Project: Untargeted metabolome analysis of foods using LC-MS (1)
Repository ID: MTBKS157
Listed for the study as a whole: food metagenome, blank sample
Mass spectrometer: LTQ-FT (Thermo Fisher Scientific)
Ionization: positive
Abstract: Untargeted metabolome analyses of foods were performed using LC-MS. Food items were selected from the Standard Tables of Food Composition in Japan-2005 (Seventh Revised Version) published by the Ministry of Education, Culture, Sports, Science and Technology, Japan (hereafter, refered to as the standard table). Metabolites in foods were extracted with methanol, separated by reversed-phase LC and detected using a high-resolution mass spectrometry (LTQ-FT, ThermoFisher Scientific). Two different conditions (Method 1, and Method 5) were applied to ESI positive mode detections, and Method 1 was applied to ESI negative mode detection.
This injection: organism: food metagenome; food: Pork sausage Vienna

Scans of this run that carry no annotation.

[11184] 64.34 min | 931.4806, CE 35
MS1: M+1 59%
m/z:
265.133, 290.064, 300.234, 307.706, 407.176, 433.868, 444.424, 456.499, 462.740, 606.418, 624.470, 637.403, 694.520, 824.962, 847.512, 851.382, 900.608, 913.165
Intensity:
160, 196, 233, 343, 41, 73, 397, 137, 168, 982, 1000, 153, 346, 144, 198, 343, 79, 317

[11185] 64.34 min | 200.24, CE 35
m/z:
70.896, 84.976, 96.926, 134.895, 140.121, 145.174, 154.108, 156.987, 164.146, 170.176, 171.935, 182.082
Intensity:
1000, 591, 202, 43, 95, 42, 258, 115, 169, 96, 80, 405

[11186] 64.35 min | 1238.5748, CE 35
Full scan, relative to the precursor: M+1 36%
m/z:
378.462, 389.931, 458.461, 515.244, 579.256, 588.570, 597.335, 606.541, 624.769, 717.358, 913.778, 931.403, 1206.847, 1220.389
Intensity:
81, 309, 46, 53, 467, 418, 135, 126, 182, 100, 47, 1000, 221, 256

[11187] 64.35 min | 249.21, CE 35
m/z:
114.904, 172.908, 175.008, 221.096, 231.136
Intensity:
192, 1000, 52, 66, 247

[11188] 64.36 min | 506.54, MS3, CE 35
m/z:
447.411
Intensity:
1000

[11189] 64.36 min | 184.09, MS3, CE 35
m/z:
71.024, 86.028, 124.929, 166.065
Intensity:
70, 1000, 121, 242

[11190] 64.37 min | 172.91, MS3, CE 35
m/z:
59.011, 67.575, 114.965, 116.720
Intensity:
79, 91, 1000, 466

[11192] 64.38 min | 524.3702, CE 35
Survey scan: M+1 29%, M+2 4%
m/z:
183.978, 506.491
Intensity:
116, 1000

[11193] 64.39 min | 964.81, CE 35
m/z:
303.075, 460.658, 486.356, 548.192, 613.710, 655.534, 704.787, 744.543, 746.639, 782.396, 793.561, 853.153, 867.896, 878.957, 881.285, 905.425, 907.380, 918.273, 939.997, 946.454
Intensity:
324, 349, 281, 303, 692, 167, 581, 71, 477, 600, 435, 373, 912, 835, 239, 273, 784, 558, 102, 1000

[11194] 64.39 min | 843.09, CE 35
m/z:
301.016, 417.040, 443.146, 482.538, 484.228, 494.095, 595.511, 637.319, 641.757, 696.457, 698.781, 706.289, 722.297, 754.470, 758.626, 767.860, 782.560, 787.730, 807.896, 810.112, 825.047, 828.950
Intensity:
279, 391, 176, 289, 529, 1000, 250, 224, 226, 357, 529, 905, 794, 185, 974, 993, 227, 319, 490, 440, 652, 620

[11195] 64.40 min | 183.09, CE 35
m/z:
128.960, 141.865, 146.913, 154.969, 164.991
Intensity:
118, 91, 458, 42, 1000

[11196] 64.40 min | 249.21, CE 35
m/z:
173.026, 175.031, 192.935, 207.132, 231.194
Intensity:
1000, 76, 128, 41, 249
